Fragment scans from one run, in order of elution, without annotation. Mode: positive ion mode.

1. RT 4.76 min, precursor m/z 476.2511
133.0755	98
145.0179	89
161.1133	74
186.1328	85
187.1465	63
189.0477	66
207.0556	135
209.0476	65
233.0704	203
234.0844	88
235.1691	69
251.0805	433
290.8896	79
295.8655	135
315.2248	64
332.8500	73
404.2235	90
407.1380	96
412.8201	69
416.4082	78
430.2474	999
430.4440	79
431.2548	207
434.1729	82
438.3902	75
456.2863	85
473.2455	86
474.2876	354

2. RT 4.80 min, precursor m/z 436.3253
198.1864	999
199.1815	113
215.0837	110
246.0023	121
254.0709	62
255.1765	126
256.8648	130
280.9156	90
298.1675	155
305.0673	104
305.1369	117
317.3708	73
317.3962	81
317.8962	64
318.0275	54
322.8639	84
323.8877	101
342.8772	110
350.0455	106
357.9328	152
381.8235	118
399.2880	137
411.0187	126
412.4759	152
414.8240	78
428.9926	157
434.2942	90
436.3215	518

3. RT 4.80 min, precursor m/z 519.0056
153.0571	239
173.0802	282
200.0952	248
226.2121	291
229.9275	167
289.0909	161
295.1978	209
311.2421	163
321.9233	250
374.2058	169
386.4755	189
408.1492	187
413.9452	184
417.9079	198
430.4134	217
451.4857	278
453.9446	180
466.7717	200
470.7518	221
470.8306	191
475.2760	159
479.4288	174
498.4551	180
498.4904	880
501.8893	178
507.5002	999
508.0099	167
517.2898	230

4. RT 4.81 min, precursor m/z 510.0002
147.1090	116
238.9489	139
247.0968	154
259.9462	115
272.0810	135
277.1952	152
299.9280	121
317.9414	110
340.9245	139
344.0854	128
350.9746	131
361.7494	113
377.1847	118
399.2446	115
404.2367	177
410.8882	160
427.8389	131
434.0116	110
480.4775	203
498.4940	999
498.6708	176
506.8070	129
507.4936	932
507.5688	147
507.8181	123
507.9874	110
508.1483	116
508.4997	129

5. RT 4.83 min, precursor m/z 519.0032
117.0897	81
169.0925	108
179.1218	106
186.0471	83
191.0916	125
196.1018	90
209.1397	98
227.9183	95
246.1444	111
247.0040	87
247.9281	103
251.0114	90
253.9319	110
312.9562	83
370.8607	94
387.1698	90
393.0461	93
429.6833	88
440.5332	83
462.9454	82
477.2214	106
491.5275	140
498.4880	242
507.4955	999
507.9993	148
510.0031	158
511.5258	137
517.3131	111

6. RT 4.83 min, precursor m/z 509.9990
107.0843	89
127.0771	72
150.9656	71
173.1219	157
184.1036	88
227.9267	78
238.9577	94
245.0772	80
249.1504	118
267.9790	106
289.0870	103
302.9135	116
341.9279	123
348.9789	87
395.4798	80
453.9406	75
454.9160	72
461.1783	76
463.0275	102
481.7911	152
489.4826	192
498.4968	360
498.9929	91
506.7992	75
506.8640	112
507.4997	999
508.0006	277
508.0909	76

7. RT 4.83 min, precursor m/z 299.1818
112.9990	125
119.0869	163
199.0929	505
201.0914	72
231.7970	68
238.8695	204
240.2293	197
249.2398	121
252.2693	223
260.2297	127
272.9332	182
278.2471	225
279.2268	142
280.2648	999
281.0206	112
281.1775	176
281.2720	231
283.2647	172
292.9046	59
299.1855	445

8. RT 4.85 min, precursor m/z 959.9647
133.0854	447
184.0675	255
197.1238	278
309.0157	507
345.1089	293
354.2902	379
577.0574	237
588.5224	364
601.7875	368
628.8539	308
643.3970	360
653.8613	210
669.6768	263
730.3488	237
752.5765	440
773.7489	297
775.1424	436
789.1361	255
793.8992	267
852.8705	364
867.0551	229
872.8901	330
917.8789	383
921.9930	210
923.0543	315
923.6096	304
953.9221	432
959.9785	999

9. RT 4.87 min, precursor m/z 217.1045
90.9781	36
112.9911	67
116.9609	31
133.0180	35
157.0838	44
164.9459	41
166.9841	6
172.0741	30
173.9971	57
185.1024	54
187.0802	40
191.1071	68
193.0427	54
198.9581	148
217.1052	999

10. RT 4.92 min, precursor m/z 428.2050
87.0419	83
89.0586	109
103.0812	103
117.0900	155
161.1221	93
169.1155	93
199.1174	103
201.0339	89
249.1716	93
249.9052	100
285.1376	90
295.1735	156
297.1386	94
313.1789	91
331.1799	133
337.2253	89
349.1755	126
366.2963	97
367.1945	168
377.2335	124
385.2407	86
405.4010	126
409.7487	89
410.1668	115
410.2034	193
411.0151	97
426.3199	88
428.2086	999

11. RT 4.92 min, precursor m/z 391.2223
131.0716	257
133.0605	999
134.0656	306
139.0511	284
174.9896	201
219.0845	161
240.1888	266
266.9518	152
296.1746	172
303.8772	239
307.7710	161
311.1354	163
318.6852	148
324.8976	208
331.1855	194
337.2128	226
342.0510	261
348.0053	177
348.9878	273
353.3211	192
355.2417	203
360.6745	174
371.8913	212
384.8496	170
386.8994	206
388.2618	121
389.2554	306
391.2253	295

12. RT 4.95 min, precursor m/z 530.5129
131.1066	236
175.9833	261
177.1118	244
200.1146	244
229.0733	196
237.1779	218
295.0421	213
327.2080	236
343.2133	236
369.8361	274
395.6872	196
431.4991	299
433.9442	203
439.2016	286
443.1559	266
452.4990	236
472.8287	203
498.4966	562
503.7881	203
507.5045	339
508.5106	226
509.5120	213
516.4966	261
520.9671	291
527.5415	271
528.3240	999
528.4091	301
528.8019	249

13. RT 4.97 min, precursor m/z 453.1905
117.0396	594
117.0869	262
149.0623	302
157.0826	500
157.1224	435
212.2368	999
273.1454	317
299.0992	237
337.2375	218
344.8818	237
352.8675	252
354.8794	252
359.3564	514
364.8411	500
374.2342	257
384.1766	366
390.8141	599
401.6742	455
405.8390	198
415.2754	326
426.8291	336
430.1333	252
446.8589	228
448.9285	559
450.3634	613
450.3907	445
451.2427	262
451.3852	465

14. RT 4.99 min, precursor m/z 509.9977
95.0120	205
119.0892	108
132.1032	101
139.1142	119
175.9918	99
186.9980	148
208.9892	108
229.0829	100
243.1774	130
293.1924	122
308.2090	191
313.7821	97
314.2657	101
344.8247	104
365.2387	126
395.3419	101
415.1750	111
426.8270	126
451.4766	163
461.2892	119
467.7507	134
469.8286	101
495.9549	108
498.4917	527
500.0270	92
507.4972	999
508.0141	111
508.3847	359

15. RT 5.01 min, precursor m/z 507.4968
104.0801	194
107.0788	229
117.0893	164
172.0844	164
175.1348	239
202.1219	170
227.0891	184
308.2151	190
315.3365	241
319.1577	160
330.9650	158
339.3932	253
347.9781	176
370.8638	166
411.7979	164
419.8323	170
443.5087	191
449.3526	186
451.2956	205
451.9532	245
454.9299	170
469.8815	162
481.0542	265
481.9386	221
498.4959	999
502.2867	217
505.3315	164
507.4997	873

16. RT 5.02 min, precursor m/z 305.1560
211.0608	100
212.9501	25
231.1366	107
231.8840	81
236.9035	45
243.0656	67
245.0723	39
256.2609	54
268.2528	123
286.2804	97
295.1499	106
303.1855	104
305.1573	999

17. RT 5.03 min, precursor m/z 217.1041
115.0058	59
157.0799	170
162.0714	91
174.9658	43
175.0962	75
194.9940	59
200.0032	36
217.1028	999

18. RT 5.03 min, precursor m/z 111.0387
88.0262	999
99.0098	892
104.9417	908
105.0127	900

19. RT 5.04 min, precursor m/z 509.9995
89.0605	160
117.0901	428
133.0855	110
147.1019	310
165.1025	156
173.1199	99
178.1012	101
191.1355	101
205.1443	109
223.1715	92
227.2014	116
238.9526	88
343.7890	97
403.2625	88
406.7047	109
412.7557	120
432.2537	88
435.3152	95
438.2480	93
451.4905	93
454.5121	105
477.2843	123
490.3102	97
498.4888	478
504.1570	121
507.4929	999
507.9956	237
508.4937	105

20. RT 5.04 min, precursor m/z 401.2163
111.0780	400
147.0746	320
153.1058	306
191.0763	330
201.1068	269
215.8911	349
224.0494	231
226.2160	377
227.1952	377
270.2420	999
271.2548	410
285.1459	306
288.1306	335
302.2563	250
312.9833	236
313.1775	405
323.2294	858
330.3880	396
330.9873	448
354.8541	613
365.0715	424
368.2475	429
370.8746	363
379.8507	297
386.4676	561
399.3053	443
399.3222	443
401.2146	457

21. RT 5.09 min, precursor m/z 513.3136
89.0588	131
103.0745	321
117.0897	51
133.0905	45
143.0812	50
147.1007	96
177.1123	73
187.1131	38
195.1309	48
205.1437	38
221.1261	60
231.1406	37
243.1182	58
277.9132	40
285.1706	37
321.8277	40
330.3063	56
369.3637	44
391.8350	41
406.4904	43
463.2415	39
495.2226	40
510.8096	99
510.8436	46
511.2690	61
511.2997	68
511.3357	86
513.3116	999

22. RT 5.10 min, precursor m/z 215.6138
83.9754	100
145.0287	121
159.1237	144
163.0987	157
170.9754	53
177.0935	103
180.0871	70
183.1667	170
186.0910	178
186.2187	144
187.0748	113
189.0235	110
190.0088	144
190.9892	133
195.1003	698
195.1968	163
203.0840	137
204.1068	999
207.0265	130

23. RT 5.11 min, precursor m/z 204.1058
97.9914	162
109.0993	177
141.9809	72
148.0277	177
152.0224	146
161.0262	207
163.0438	299
167.9201	170
168.0117	152
170.9902	159
177.0230	189
181.1050	152
186.0924	525
187.0744	94
189.0182	285
194.0793	175
195.1011	777
195.1388	150
195.2331	165
196.0060	50
197.0954	241
204.1074	999

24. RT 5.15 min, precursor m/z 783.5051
95.0883	25
161.1241	35
177.1134	22
193.0548	24
217.1566	21
285.0617	31
295.0716	21
299.0391	26
299.1788	23
426.8346	28
515.4836	21
527.7665	24
553.9628	27
571.2219	23
605.3912	29
623.2465	26
647.4330	22
663.0920	21
677.9617	24
717.0227	29
734.4029	29
734.6808	27
759.6459	24
767.2003	24
768.7597	22
779.5584	30
781.5722	51
783.5046	999

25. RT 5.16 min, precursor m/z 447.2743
81.0308	105
101.0591	171
117.0901	269
133.0851	121
134.0927	209
147.0952	113
190.0948	121
201.1342	196
245.1343	206
262.9138	107
269.9187	127
289.9366	110
295.1957	113
299.2676	159
302.8649	198
309.9094	99
331.3481	132
356.9579	137
357.8205	112
363.6725	105
373.3026	181
421.2369	166
428.9663	145
429.2830	146
430.8709	166
445.2693	210
445.3170	116
447.2740	999

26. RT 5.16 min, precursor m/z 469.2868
117.0900	197
119.0699	91
143.0486	82
165.1133	81
191.1254	75
213.1086	76
233.0714	69
245.0754	160
269.8715	103
277.0914	88
291.1018	114
296.8503	107
309.8976	95
316.8504	72
325.0905	80
337.1029	117
338.3201	83
391.6887	115
391.8496	80
401.7799	90
429.8440	93
431.2527	95
434.8735	133
459.7386	102
466.8546	92
467.2499	99
467.2993	115
469.2894	999

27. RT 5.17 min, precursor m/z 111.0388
79.0094	237
79.0214	237
87.0025	300
88.0084	269
88.0253	999
97.0316	791
99.8704	95
100.0530	72

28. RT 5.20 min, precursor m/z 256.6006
110.9725	348
135.0787	922
140.9796	454
141.0404	329
150.0445	388
161.0469	260
162.0044	472
177.0015	267
178.0553	402
179.0245	238
188.0637	289
191.0197	256
195.0214	329
203.0644	278
227.0791	534
227.1394	238
228.2322	370
230.9324	267
236.0888	856
236.1912	446
237.1027	322
238.9811	340
239.1430	238
240.1455	263
245.0896	977
245.2631	351
246.0936	509
254.0976	999

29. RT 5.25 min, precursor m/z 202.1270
96.0906	942
162.0450	716
163.0076	735
164.9243	679
173.0952	942
175.1035	556
176.1042	622
177.9767	820
184.9652	490
185.0934	999
193.8259	189
193.9458	933

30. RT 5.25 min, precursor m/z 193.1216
95.0875	168
114.0911	172
135.0395	194
144.0329	390
149.0604	172
158.9721	132
162.0431	225
164.9989	254
167.0710	165
174.9753	999
175.9752	153
176.9805	522
177.0255	168
185.0754	211

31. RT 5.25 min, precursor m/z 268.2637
83.0217	71
151.9828	165
189.0417	125
215.8869	185
221.1143	160
224.8930	117
268.2666	999

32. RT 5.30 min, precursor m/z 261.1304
219.0574	46
220.9464	60
234.9616	66
239.9349	65
240.9370	100
259.1696	63
259.2753	76
261.1300	999

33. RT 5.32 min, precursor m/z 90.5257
79.0189	999
88.0231	534

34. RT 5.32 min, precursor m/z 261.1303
78.8735	19
151.1479	31
224.9073	79
234.1704	66
248.0999	75
261.1312	999

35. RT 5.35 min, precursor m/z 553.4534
133.0837	43
147.0996	60
176.1303	48
267.1200	52
300.1846	60
310.2354	999
311.2423	216
354.2634	42
416.2291	41
550.3471	56

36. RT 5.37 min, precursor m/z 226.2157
109.1021	8
111.1136	7
145.9627	6
184.8468	8
186.1147	27
191.7681	11
195.1238	27
197.1182	8
204.1292	25
226.2160	999

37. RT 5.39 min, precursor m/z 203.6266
179.1776	965
191.0789	216
195.1217	681
201.0546	999

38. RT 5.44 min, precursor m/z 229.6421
131.9959	242
161.0080	286
163.0317	173
181.0390	182
182.9523	101
183.1788	271
189.0408	340
199.0475	295
207.0563	423
208.2031	999
221.1391	343
225.0648	170
226.2073	397

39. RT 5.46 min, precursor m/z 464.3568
226.2160	999
227.2191	261
282.1879	43
464.3559	638

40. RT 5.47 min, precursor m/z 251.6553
109.0978	999
170.1923	786
175.1361	794
196.8681	360
205.9271	843
208.2091	672
213.0778	778
216.9350	336
234.9489	410
235.1554	639

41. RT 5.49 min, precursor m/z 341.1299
133.0816	135
138.9528	241
154.9330	207
172.9454	354
190.9526	460
208.9632	174
214.1259	214
233.8987	316
240.2330	284
246.9131	144
247.1193	160
264.9185	225
282.2845	158
289.8722	210
290.8420	178
296.8502	162
301.2231	180
308.8552	140
323.1118	167
324.1093	203
324.2384	214
325.2318	289
326.8690	212
330.8853	162
339.0751	167
339.1049	370
339.2620	178
341.1275	999

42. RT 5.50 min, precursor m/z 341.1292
108.0453	424
136.9241	402
154.9273	742
172.9395	530
189.0392	257
203.1004	385
215.0879	368
226.2138	430
240.2250	514
243.8551	95
254.1586	201
268.2616	134
270.9192	67
293.8635	469
295.2220	156
297.0927	424
298.8930	223
304.8906	530
318.9782	357
339.1773	608
339.2245	603
339.2904	558
341.1314	999

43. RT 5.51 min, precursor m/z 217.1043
124.0474	96
157.0821	75
187.9333	90
204.0267	16
217.1028	999

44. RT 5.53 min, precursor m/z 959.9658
157.0727	178
287.1257	154
291.0422	145
373.1216	156
412.1297	197
425.1228	89
438.2163	115
508.1001	119
561.9409	147
569.1166	193
612.5369	165
675.3556	89
692.9037	145
693.2527	280
712.8568	169
758.1664	145
796.8103	121
810.0376	217
816.2772	254
838.5031	158
850.8539	191
888.7857	175
899.5549	178
919.0075	95
953.0298	119
957.9605	180
958.0074	206
959.9597	999

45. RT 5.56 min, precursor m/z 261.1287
194.9118	114
207.0930	44
242.9453	82
244.0668	42
251.1510	18
261.1320	999

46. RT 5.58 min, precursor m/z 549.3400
117.0925	184
131.1076	169
139.1072	73
147.1013	73
189.0529	98
212.9162	90
219.1598	83
241.0654	85
252.1652	93
263.8828	99
297.1861	78
301.1309	101
311.1868	90
317.1688	90
358.8836	72
395.4712	85
417.2458	113
442.2094	85
445.2751	73
447.2550	79
464.2911	105
485.1950	75
526.9893	128
527.4797	75
546.3168	96
546.8448	178
547.3411	82
549.3420	999

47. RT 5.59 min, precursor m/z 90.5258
79.0172	532
88.0255	999

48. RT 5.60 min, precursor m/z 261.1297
132.9851	87
173.0527	70
202.9506	84
207.8918	108
218.2059	32
220.0554	61
222.8940	72
233.9043	65
246.0974	21
259.2780	123
261.1301	999

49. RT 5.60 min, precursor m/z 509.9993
118.0897	290
128.9815	196
130.0985	257
133.0851	198
147.1033	248
153.0021	274
173.1162	200
179.1280	218
180.1025	225
191.1261	371
210.0966	248
233.1923	223
282.8425	232
333.8774	236
351.2582	340
377.4661	232
402.8555	218
419.8357	218
452.4936	241
454.9315	225
461.8631	239
484.7658	277
498.4903	781
499.5042	270
507.2885	317
507.5060	999
507.9980	468
508.3768	218

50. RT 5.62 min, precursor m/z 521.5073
117.0930	414
147.1130	167
158.0877	189
173.1200	167
175.0609	160
175.1013	210
184.0729	267
191.1251	292
207.1257	160
264.1711	211
308.2675	158
311.8901	170
386.7377	187
395.4845	169
462.2880	184
481.3006	169
487.9597	289
498.4987	999
498.9937	215
500.2666	177
507.5048	731
508.0041	867
508.4891	165
509.5010	210
512.1978	208
516.5116	175
519.3229	187
519.4711	184

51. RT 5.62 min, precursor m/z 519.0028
89.0645	215
101.0942	237
104.0712	231
116.0785	201
184.0710	744
247.9359	259
292.2028	203
298.9844	201
370.8138	201
403.4619	209
404.9847	259
405.4951	221
425.1311	257
429.9036	178
438.2722	215
447.9072	237
449.2427	178
451.4885	178
455.4946	245
473.2983	276
490.1371	207
496.6565	223
498.4971	723
503.6005	182
507.4946	999
508.0030	245
516.3328	265
516.4968	180

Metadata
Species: Homo sapiens
Mass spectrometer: maXis
Study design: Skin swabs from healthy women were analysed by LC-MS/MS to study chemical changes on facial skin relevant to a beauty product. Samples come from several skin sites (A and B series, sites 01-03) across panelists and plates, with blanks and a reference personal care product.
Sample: clinical group: healthy; extract: ethanol-water 1:1; material: facial skin swab; method: C18 reverse phase, ESI positive, maXis
Dataset: Shiseido skin samples
